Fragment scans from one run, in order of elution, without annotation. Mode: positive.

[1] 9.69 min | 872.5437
146.9826 <861> 619.4713 <323> 620.4823 <107> 621.4896 <626> 622.4914 <230> 743.4633 <309> 744.4586 <121> 745.4832 <447> 746.4805 <235> 802.5409 <352> 803.5410 <177> 804.5518 <1000> 805.5535 <403> 806.5640 <139>

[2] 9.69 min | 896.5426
146.9815 <501> 184.0751 <148> 623.5061 <104> 624.5239 <110> 645.4854 <677> 646.4912 <326> 647.4775 <74> 769.4819 <607> 770.4810 <342> 771.4915 <95> 804.5426 <74> 828.5566 <1000> 829.5516 <449> 830.5621 <99>

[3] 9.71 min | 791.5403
100.1122 <115> 146.9810 <220> 184.0723 <1000> 185.0763 <60> 595.4676 <72> 607.4673 <90> 621.4846 <68> 719.4568 <108> 720.4412 <56> 731.4594 <136> 745.4738 <101> 778.5336 <240> 779.5408 <109> 791.5357 <88>

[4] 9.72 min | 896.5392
146.9813 <704> 184.0704 <119> 595.4622 <95> 623.4975 <108> 645.4816 <908> 646.4859 <530> 647.4902 <87> 769.3347 <101> 769.4762 <461> 770.4795 <392> 771.4844 <98> 828.5501 <1000> 829.5473 <584> 830.5613 <117>

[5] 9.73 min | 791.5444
100.1118 <116> 146.9816 <246> 184.0728 <1000> 595.4703 <90> 607.4691 <98> 608.4752 <66> 621.4883 <68> 719.4628 <140> 731.4562 <107> 745.4786 <82> 778.5365 <255> 779.5422 <130> 780.5435 <67> 791.5405 <81>

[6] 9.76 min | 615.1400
167.0493 <34> 239.0977 <93> 240.0965 <43> 241.0880 <33> 285.0111 <57> 287.0048 <86> 299.0585 <46> 300.0584 <58> 301.0614 <90> 355.0662 <55> 357.0674 <116> 358.0655 <55> 417.0428 <29> 615.1396 <1000>

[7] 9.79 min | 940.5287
146.9828 <867> 599.4998 <112> 619.4723 <261> 621.4001 <118> 621.4883 <417> 622.4808 <261> 745.4716 <344> 746.4875 <194> 747.4814 <125> 802.5368 <361> 803.5349 <211> 804.5476 <1000> 805.5419 <360> 806.5497 <153>

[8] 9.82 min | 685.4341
685.2821 <32> 685.4337 <1000> 685.6895 <7>

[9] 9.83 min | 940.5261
146.9830 <793> 278.1888 <108> 599.4987 <182> 619.4858 <151> 621.4813 <627> 622.4846 <208> 743.4644 <161> 745.4762 <405> 746.4828 <256> 802.5296 <315> 803.5423 <108> 804.5510 <1000> 805.5580 <433> 806.5975 <100>

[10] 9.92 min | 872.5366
146.9821 <965> 599.5034 <285> 619.4700 <187> 621.4834 <802> 622.4865 <322> 743.4706 <150> 745.4808 <571> 746.4761 <295> 747.4837 <113> 802.5350 <180> 803.5392 <107> 804.5540 <1000> 805.5517 <562> 806.5600 <167>

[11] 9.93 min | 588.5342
587.3903 <24> 588.4517 <159> 588.5353 <1000>

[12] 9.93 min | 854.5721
146.9816 <1000> 184.0701 <479> 203.1764 <88> 649.5021 <146> 650.5198 <86> 671.4980 <697> 672.5041 <319> 673.5240 <157> 784.5084 <96> 785.4886 <87> 795.5065 <377> 796.4896 <181> 797.5114 <90> 854.5745 <221>

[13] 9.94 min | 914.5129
146.9834 <1000> 573.4921 <193> 574.4641 <111> 595.4714 <493> 596.4743 <278> 719.4626 <608> 720.4015 <159> 720.4498 <281> 778.3923 <101> 778.4428 <163> 778.5376 <835> 779.4897 <193> 779.5418 <512> 780.5499 <246>

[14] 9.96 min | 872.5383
146.9805 <688> 599.5024 <176> 619.4658 <150> 620.4673 <71> 621.4874 <697> 622.4983 <208> 743.4647 <91> 745.4761 <572> 746.4712 <171> 802.5380 <141> 803.5403 <110> 804.5486 <1000> 805.5544 <452> 806.5593 <147>

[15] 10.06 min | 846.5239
146.9821 <767> 184.0675 <85> 573.4844 <304> 574.4980 <97> 595.4670 <713> 596.4706 <275> 597.4827 <96> 719.4608 <677> 720.4639 <258> 721.4608 <93> 778.3757 <59> 778.5352 <1000> 779.5390 <521> 780.5430 <109>

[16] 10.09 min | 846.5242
146.9826 <968> 164.9926 <122> 184.0764 <173> 573.4839 <309> 574.4764 <75> 595.4692 <851> 596.4783 <317> 597.4854 <74> 719.4628 <726> 720.4757 <317> 721.4619 <83> 778.5326 <1000> 779.5352 <507> 780.5571 <95>

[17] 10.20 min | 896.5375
146.9826 <550> 184.0723 <99> 623.5044 <154> 624.5095 <96> 645.4824 <710> 646.4873 <475> 647.5001 <78> 769.3409 <83> 769.4650 <496> 770.4812 <335> 828.5546 <1000> 829.5468 <553> 830.4768 <69> 830.5638 <77>

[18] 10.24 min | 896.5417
146.9818 <419> 184.0723 <119> 623.5097 <144> 645.4837 <814> 646.4855 <372> 647.4904 <83> 769.3697 <70> 769.4816 <589> 770.4753 <348> 771.4847 <100> 828.5522 <1000> 829.5514 <435> 830.5216 <161> 830.5696 <153>

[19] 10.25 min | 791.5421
146.9806 <100> 184.0721 <1000> 185.0757 <80> 595.4688 <71> 621.4842 <65> 719.4550 <69> 720.4562 <43> 745.4833 <74> 756.5399 <42> 778.5363 <189> 779.5338 <90>

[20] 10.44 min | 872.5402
146.9508 <87> 146.9820 <969> 164.9929 <81> 599.5037 <176> 600.5087 <90> 621.4832 <812> 622.4881 <305> 623.4959 <125> 745.4715 <488> 746.4855 <230> 804.5507 <1000> 805.5579 <513> 806.4762 <67> 806.5582 <124>

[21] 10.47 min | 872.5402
146.9817 <1000> 599.4973 <177> 600.4981 <123> 621.4843 <741> 622.4913 <317> 623.4861 <90> 745.4765 <526> 746.4789 <268> 747.4632 <78> 802.5141 <83> 804.5417 <871> 805.4762 <108> 805.5575 <384> 806.5654 <83>

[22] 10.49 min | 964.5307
146.9821 <265> 164.9952 <83> 623.5027 <79> 645.4888 <831> 646.3933 <76> 646.4832 <215> 647.4641 <76> 769.4804 <493> 770.4860 <245> 771.4911 <94> 828.3691 <102> 828.5560 <1000> 829.5490 <379> 830.5453 <102>

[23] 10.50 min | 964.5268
146.9841 <317> 184.0731 <117> 264.2690 <58> 623.4995 <107> 645.4822 <601> 646.4930 <336> 647.4546 <73> 769.4761 <572> 770.4803 <193> 804.5531 <67> 828.5549 <1000> 829.5558 <563> 830.5136 <128> 830.5550 <137>

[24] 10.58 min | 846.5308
100.1098 <109> 146.9809 <945> 573.4927 <256> 574.4899 <151> 595.4694 <779> 596.4690 <378> 597.4906 <131> 661.5154 <131> 719.4703 <757> 720.4709 <248> 721.4760 <110> 778.5387 <1000> 779.5417 <529> 780.5258 <99>

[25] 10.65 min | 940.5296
146.9525 <98> 146.9797 <499> 599.4755 <133> 621.4904 <633> 622.4434 <128> 622.4915 <190> 623.4475 <85> 745.4776 <393> 746.4869 <290> 747.4777 <100> 804.5538 <1000> 805.5148 <217> 805.5683 <375> 806.5554 <120>

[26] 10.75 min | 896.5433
146.9823 <509> 184.0766 <73> 623.5086 <125> 624.5178 <81> 645.3682 <69> 645.4883 <852> 646.4853 <396> 647.5001 <97> 769.4818 <822> 770.4784 <264> 771.4883 <145> 828.5540 <1000> 829.5590 <535> 830.5519 <133>

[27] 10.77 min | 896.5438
146.9830 <541> 513.2431 <67> 623.4983 <151> 624.5015 <85> 645.4803 <785> 646.4847 <416> 647.4861 <96> 769.4764 <730> 770.4811 <403> 771.4985 <129> 828.3995 <89> 828.5476 <1000> 829.5522 <523> 830.5585 <256>

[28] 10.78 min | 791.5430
146.9804 <136> 184.0735 <1000> 185.0758 <57> 595.4694 <52> 621.4897 <69> 719.4638 <66> 720.4698 <44> 745.4815 <54> 778.5410 <145> 779.5377 <66> 782.5626 <57>

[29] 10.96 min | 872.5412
146.9811 <617> 599.5053 <185> 600.5117 <62> 621.4843 <622> 622.4954 <287> 623.4940 <58> 743.4709 <43> 745.4780 <640> 746.4814 <286> 747.4898 <47> 804.5520 <1000> 805.4066 <52> 805.5540 <518> 806.5618 <135>

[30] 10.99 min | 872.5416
146.9822 <807> 164.9933 <66> 599.4205 <52> 599.5013 <207> 600.5110 <79> 621.4838 <812> 622.4874 <348> 623.4945 <75> 745.4775 <645> 746.4781 <331> 747.4790 <82> 804.5500 <1000> 805.5558 <493> 806.5655 <177>

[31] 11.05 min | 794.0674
100.1124 <51> 146.9817 <172> 184.0728 <1000> 185.0771 <68> 595.4650 <42> 621.4808 <112> 719.4583 <65> 745.4761 <97> 746.4830 <64> 778.5293 <178> 779.5438 <88> 782.5661 <74> 783.5715 <52> 792.5451 <58>

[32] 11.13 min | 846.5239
146.9827 <1000> 184.0735 <114> 573.4877 <291> 574.4823 <111> 595.4676 <601> 596.4678 <221> 661.4589 <88> 661.5123 <104> 719.4596 <610> 720.4067 <96> 720.4729 <246> 778.5398 <868> 779.5327 <422> 785.5179 <93>

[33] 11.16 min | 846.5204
146.9809 <675> 184.0741 <146> 573.4691 <158> 574.4883 <93> 595.4615 <595> 596.4695 <260> 661.5315 <104> 662.5305 <79> 719.4577 <561> 720.4648 <260> 778.5352 <1000> 779.5366 <443> 780.5327 <123> 785.5038 <90>

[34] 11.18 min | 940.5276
146.9803 <332> 164.9922 <72> 599.4969 <77> 600.5070 <90> 621.4797 <534> 622.4798 <294> 745.4710 <497> 746.4755 <252> 747.4830 <70> 804.3805 <51> 804.5494 <1000> 805.5539 <405> 806.5015 <66> 806.5537 <96>

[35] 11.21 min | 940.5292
146.9835 <375> 465.2397 <42> 599.4737 <51> 621.4309 <100> 621.4886 <453> 622.4894 <160> 745.4872 <374> 746.4885 <171> 747.4695 <55> 804.4174 <63> 804.5554 <1000> 805.4634 <58> 805.5483 <295> 806.5494 <73>

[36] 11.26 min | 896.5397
146.9810 <712> 184.0764 <208> 623.4969 <149> 625.5052 <136> 645.4855 <658> 646.4979 <228> 647.4815 <293> 769.4780 <796> 770.4808 <408> 771.4976 <382> 828.5499 <1000> 829.5535 <437> 830.5676 <579> 831.5657 <247>

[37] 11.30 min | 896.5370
146.9814 <586> 184.0766 <184> 623.4761 <160> 645.4811 <690> 646.4877 <413> 647.4458 <122> 647.4968 <590> 769.4771 <558> 770.4828 <382> 771.4919 <319> 828.5560 <1000> 829.5616 <310> 830.5609 <603> 831.5714 <181>

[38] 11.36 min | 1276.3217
745.4741 <79> 771.4946 <69> 778.5458 <202> 779.5276 <72> 804.5508 <1000> 805.5503 <687> 806.4601 <66> 806.5673 <183> 828.5585 <281> 829.5619 <165> 830.5569 <300> 831.5641 <116> 872.5416 <186> 873.5733 <76>

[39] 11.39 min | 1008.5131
146.9837 <264> 489.2202 <80> 599.5032 <94> 621.4839 <342> 622.4789 <133> 745.3845 <84> 745.4759 <391> 746.4788 <322> 804.3909 <76> 804.4486 <167> 804.5475 <1000> 805.5597 <440> 806.5658 <203> 807.5529 <71>

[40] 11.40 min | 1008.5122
146.9834 <381> 599.4474 <82> 621.4526 <216> 621.4836 <237> 622.4922 <209> 745.4703 <423> 746.4333 <171> 746.4814 <262> 804.4291 <108> 804.5511 <1000> 805.4795 <186> 805.5549 <638> 806.5542 <131> 872.4753 <80>

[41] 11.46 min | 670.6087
652.6183 <31> 670.6130 <1000>

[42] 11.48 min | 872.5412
146.9812 <464> 313.2781 <48> 599.5024 <160> 600.5087 <53> 621.4859 <783> 622.4880 <336> 623.4980 <75> 745.3521 <55> 745.4738 <521> 746.4828 <278> 747.4902 <91> 804.5521 <1000> 805.5536 <526> 806.5593 <132>

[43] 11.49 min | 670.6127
668.4210 <31> 670.6121 <1000>

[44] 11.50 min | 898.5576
146.9821 <763> 645.4838 <731> 646.4485 <209> 646.4869 <340> 647.4990 <719> 648.5082 <349> 769.4868 <545> 770.4725 <226> 771.4978 <413> 772.5136 <253> 828.5660 <590> 829.5601 <437> 830.5657 <1000> 831.5639 <353>

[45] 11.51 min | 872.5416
146.9833 <482> 164.9972 <44> 599.5059 <139> 600.5131 <75> 621.4871 <641> 622.4910 <241> 623.5054 <68> 745.4816 <600> 746.4849 <261> 747.4933 <54> 804.5538 <1000> 805.5543 <408> 806.5552 <122>

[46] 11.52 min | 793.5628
146.9826 <195> 184.0735 <1000> 185.0784 <59> 595.4690 <63> 609.4786 <76> 621.4836 <124> 719.4568 <66> 733.4774 <102> 745.4796 <109> 746.4771 <59> 778.5486 <137> 779.5359 <66> 782.5676 <128> 793.5525 <85>

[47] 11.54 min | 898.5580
146.9840 <1000> 645.4845 <488> 646.4915 <311> 647.5004 <512> 648.5081 <256> 769.4776 <471> 770.4835 <273> 771.4996 <495> 772.4886 <257> 828.5522 <851> 829.5587 <359> 830.5696 <759> 831.5261 <254> 831.5731 <380>

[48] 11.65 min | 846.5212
146.9836 <801> 164.9913 <118> 573.4447 <114> 573.4796 <267> 574.4884 <95> 595.4665 <856> 596.4719 <268> 719.3933 <174> 719.4600 <676> 720.4431 <181> 720.4836 <186> 778.5327 <1000> 779.5366 <365> 785.4751 <91>

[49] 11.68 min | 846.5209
146.9493 <91> 146.9806 <692> 184.0778 <107> 573.4913 <131> 595.4622 <621> 596.4603 <263> 719.4564 <487> 720.4037 <99> 720.4653 <210> 721.4656 <151> 778.5292 <1000> 779.4405 <124> 779.5278 <409> 780.5380 <166>

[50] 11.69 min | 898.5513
146.9806 <617> 298.1603 <245> 645.4803 <675> 646.4723 <269> 647.4919 <779> 648.4859 <394> 769.4814 <545> 770.4827 <253> 771.4855 <649> 772.4976 <295> 828.5411 <692> 829.5504 <636> 830.5600 <1000> 831.5672 <522>

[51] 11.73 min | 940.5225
146.9803 <476> 599.4941 <85> 621.3815 <55> 621.4816 <809> 622.4789 <216> 623.4909 <79> 745.4749 <456> 746.4468 <165> 746.4808 <196> 747.4728 <68> 804.5453 <1000> 805.4226 <73> 805.5524 <541> 806.5466 <171>

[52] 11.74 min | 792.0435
146.9807 <270> 184.0715 <1000> 185.0750 <55> 595.4703 <61> 609.4768 <97> 621.4790 <146> 622.4802 <52> 719.4576 <48> 733.4661 <45> 745.4720 <68> 782.5554 <40>

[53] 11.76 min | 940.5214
146.9786 <357> 599.5103 <83> 621.3909 <93> 621.4778 <494> 622.4842 <313> 623.4772 <76> 745.4751 <499> 746.4868 <179> 747.4777 <93> 804.3353 <76> 804.4338 <74> 804.5500 <1000> 805.5507 <532> 806.5561 <161>

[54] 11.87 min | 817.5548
146.9821 <551> 184.0707 <779> 621.4794 <476> 633.4779 <173> 645.4853 <242> 647.5002 <248> 745.4678 <527> 746.4775 <200> 769.4675 <238> 771.4781 <280> 772.4974 <170> 804.5473 <1000> 805.5519 <486> 806.5599 <203>

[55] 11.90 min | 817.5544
146.9810 <579> 184.0703 <856> 621.4857 <432> 622.4860 <372> 645.4799 <284> 647.5038 <365> 745.4899 <522> 769.4894 <321> 771.4950 <408> 772.4852 <196> 804.5521 <1000> 805.5560 <738> 806.5720 <192> 817.5523 <209>

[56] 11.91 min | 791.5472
146.9816 <219> 184.0725 <1000> 185.0772 <59> 609.4828 <94> 621.4836 <112> 622.4888 <62> 733.4633 <84> 734.4816 <53> 745.4813 <148> 746.4759 <51> 746.4881 <53> 778.5315 <125> 782.5718 <135> 783.5695 <59>

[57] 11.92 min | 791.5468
146.9816 <167> 184.0734 <1000> 185.0759 <78> 609.4834 <82> 621.4850 <108> 622.4935 <52> 719.4555 <73> 733.4814 <105> 745.4779 <117> 746.4919 <62> 778.5363 <111> 779.5484 <44> 782.5725 <118> 783.5723 <67>

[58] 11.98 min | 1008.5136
146.9778 <92> 599.5023 <76> 621.4402 <76> 621.4879 <181> 622.4804 <155> 745.4531 <246> 746.4457 <60> 746.4993 <127> 804.4352 <111> 804.5582 <1000> 805.4346 <68> 805.5657 <505> 806.5651 <120> 872.5391 <73>

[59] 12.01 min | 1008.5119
146.9812 <256> 599.4956 <79> 621.4075 <81> 621.4814 <310> 622.4938 <232> 745.4304 <192> 745.4753 <199> 746.4454 <128> 746.4902 <153> 804.5587 <1000> 805.4679 <127> 805.5493 <601> 806.5640 <178> 872.5449 <139>

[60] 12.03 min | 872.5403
146.9823 <412> 313.2761 <53> 599.5013 <111> 600.5032 <60> 621.4850 <616> 622.4866 <318> 623.4823 <51> 745.4761 <579> 746.4838 <261> 747.4911 <69> 804.5505 <1000> 805.5519 <425> 806.5615 <118>

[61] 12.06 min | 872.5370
146.9810 <459> 313.2688 <68> 489.2310 <46> 599.4971 <119> 600.4930 <44> 621.4832 <701> 622.4907 <317> 623.4957 <67> 745.4757 <565> 746.4781 <267> 747.4834 <77> 804.5518 <1000> 805.5540 <379> 806.5527 <101>

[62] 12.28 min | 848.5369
146.9819 <489> 575.5022 <170> 576.5068 <67> 595.4702 <63> 597.4839 <440> 598.4854 <190> 719.4622 <54> 721.4758 <516> 722.4795 <214> 778.5339 <101> 779.5439 <54> 780.5488 <1000> 781.5516 <467> 782.5530 <136>

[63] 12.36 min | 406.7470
125.0009 <179> 163.0146 <339> 181.0255 <172> 184.0729 <375> 189.0041 <196> 225.0410 <118> 331.1356 <106> 333.1505 <310> 334.1591 <128> 335.1658 <1000> 336.1667 <179> 337.1700 <105> 351.1662 <119> 353.1771 <144>

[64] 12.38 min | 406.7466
125.0011 <181> 163.0148 <452> 174.9900 <131> 181.0268 <149> 184.0733 <313> 189.0085 <205> 331.1335 <107> 333.1524 <314> 334.1593 <232> 335.1645 <1000> 336.1659 <205> 337.1696 <138> 351.1620 <208> 353.1750 <172>

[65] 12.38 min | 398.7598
125.0010 <55> 163.0146 <109> 184.0688 <71> 319.1957 <163> 331.2115 <103> 335.1855 <57> 337.2041 <1000> 338.2088 <217> 339.2113 <74> 355.2124 <135>

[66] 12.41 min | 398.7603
124.9978 <51> 163.0166 <119> 181.0258 <45> 184.0742 <84> 313.2004 <44> 319.1914 <114> 331.2122 <87> 335.1895 <78> 337.2028 <1000> 338.2062 <186> 339.2135 <77> 355.2137 <153> 360.2189 <42>

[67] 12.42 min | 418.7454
125.0017 <332> 163.0135 <785> 184.0732 <629> 189.0087 <185> 203.0168 <181> 333.1490 <700> 334.1544 <173> 335.1635 <636> 337.1716 <205> 337.2004 <180> 351.1583 <213> 357.1478 <232> 359.1652 <1000> 360.1620 <206>

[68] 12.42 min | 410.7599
125.0004 <168> 163.0140 <309> 181.0275 <121> 184.0723 <328> 189.0040 <112> 191.0030 <109> 319.1937 <146> 321.2229 <151> 335.1822 <120> 337.2030 <474> 339.2201 <181> 343.1919 <1000> 344.1986 <259> 361.2007 <406>

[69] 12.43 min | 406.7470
125.0003 <89> 163.0146 <213> 181.0263 <77> 184.0727 <143> 255.0677 <65> 327.1597 <69> 331.1355 <102> 333.1512 <305> 334.1555 <79> 335.1646 <1000> 336.1685 <166> 347.1878 <79> 351.1600 <129> 353.1741 <155>

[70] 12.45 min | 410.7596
125.0003 <135> 163.0135 <194> 181.0300 <81> 184.0717 <248> 321.2257 <83> 335.1869 <136> 337.2009 <415> 338.2076 <109> 339.2177 <148> 343.1918 <1000> 344.1994 <206> 355.2139 <86> 361.2025 <381> 362.2090 <97>

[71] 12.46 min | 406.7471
125.0009 <158> 163.0172 <237> 181.0259 <96> 184.0735 <160> 255.0652 <86> 327.1612 <117> 331.1361 <88> 333.1503 <317> 334.1537 <89> 335.1656 <1000> 336.1679 <210> 347.1849 <93> 351.1596 <177> 353.1746 <148>

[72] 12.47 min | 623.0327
331.9541 <139> 351.9612 <116> 353.9538 <67> 393.9664 <181> 413.9763 <162> 415.9692 <173> 455.9863 <208> 457.9900 <66> 475.9926 <243> 477.9886 <388> 540.0068 <1000> 541.0147 <112> 558.0169 <312> 623.0308 <935>

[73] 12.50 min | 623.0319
331.9562 <116> 351.9553 <112> 393.9680 <232> 413.9824 <134> 415.9735 <127> 455.9886 <199> 457.9850 <68> 475.9922 <226> 477.9890 <337> 478.9788 <74> 540.0051 <1000> 541.0054 <111> 558.0214 <329> 623.0310 <916>

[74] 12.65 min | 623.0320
289.9419 <74> 331.9554 <139> 351.9568 <90> 393.9695 <245> 413.9790 <168> 415.9741 <152> 455.9853 <241> 457.9849 <79> 475.9932 <258> 477.9905 <405> 540.0062 <1000> 541.0115 <155> 558.0167 <374> 623.0342 <958>

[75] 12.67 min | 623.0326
287.9469 <56> 331.9540 <146> 351.9593 <105> 393.9715 <239> 413.9760 <149> 415.9698 <125> 455.9854 <180> 457.9836 <74> 475.9902 <225> 477.9871 <449> 540.0060 <1000> 541.0028 <98> 558.0148 <296> 623.0333 <877>

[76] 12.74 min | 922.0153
301.1398 <385> 510.8257 <45> 622.0289 <76> 677.9802 <50> 789.9791 <63> 922.0116 <1000>

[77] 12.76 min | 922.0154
135.0021 <39> 175.0218 <38> 301.1365 <141> 449.2220 <41> 492.9551 <38> 621.9816 <45> 922.0143 <1000>

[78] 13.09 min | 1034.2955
301.1416 <111> 413.2661 <1000> 414.2587 <147> 454.3062 <76> 644.0186 <67> 977.4550 <46>

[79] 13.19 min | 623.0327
289.9418 <79> 331.9534 <131> 351.9589 <89> 393.9693 <236> 413.9737 <127> 415.9704 <139> 455.9859 <219> 457.9831 <59> 475.9915 <243> 477.9909 <399> 540.0057 <1000> 541.0071 <119> 558.0163 <316> 623.0328 <905>

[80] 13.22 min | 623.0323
289.9416 <79> 331.9519 <127> 351.9584 <92> 393.9689 <223> 413.9713 <146> 415.9706 <142> 455.9862 <241> 457.9842 <78> 475.9955 <255> 477.9894 <430> 540.0072 <1000> 541.0136 <140> 558.0168 <364> 623.0321 <986>

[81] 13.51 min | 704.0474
184.0679 <105> 327.2075 <56> 413.2556 <56> 581.9436 <55> 602.0330 <91> 643.8771 <77> 644.0126 <1000> 644.9971 <120> 646.0098 <54>

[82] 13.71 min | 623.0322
289.9435 <91> 331.9547 <155> 351.9612 <98> 393.9691 <222> 413.9735 <127> 415.9728 <141> 455.9857 <194> 457.9817 <75> 475.9918 <253> 477.9878 <391> 540.0051 <1000> 541.0086 <117> 558.0166 <350> 623.0329 <917>

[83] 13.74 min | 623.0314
289.9426 <69> 331.9533 <112> 351.9623 <88> 393.9720 <224> 413.9767 <168> 415.9711 <136> 455.9849 <213> 475.9920 <233> 477.9879 <378> 478.9922 <64> 540.0048 <1000> 541.0126 <137> 558.0159 <385> 623.0336 <883>

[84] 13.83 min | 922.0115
265.9168 <31> 301.0990 <28> 301.1396 <37> 316.8923 <33> 562.9813 <28> 922.0201 <1000>

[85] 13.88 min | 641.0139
413.2632 <430> 601.9166 <446> 601.9641 <481> 602.0168 <1000>

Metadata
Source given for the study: animalia
MS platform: maXis
Preparation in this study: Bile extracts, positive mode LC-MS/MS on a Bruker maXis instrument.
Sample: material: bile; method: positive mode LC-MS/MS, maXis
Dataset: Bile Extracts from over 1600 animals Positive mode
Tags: Bile Acids, Animals, Bile Salts
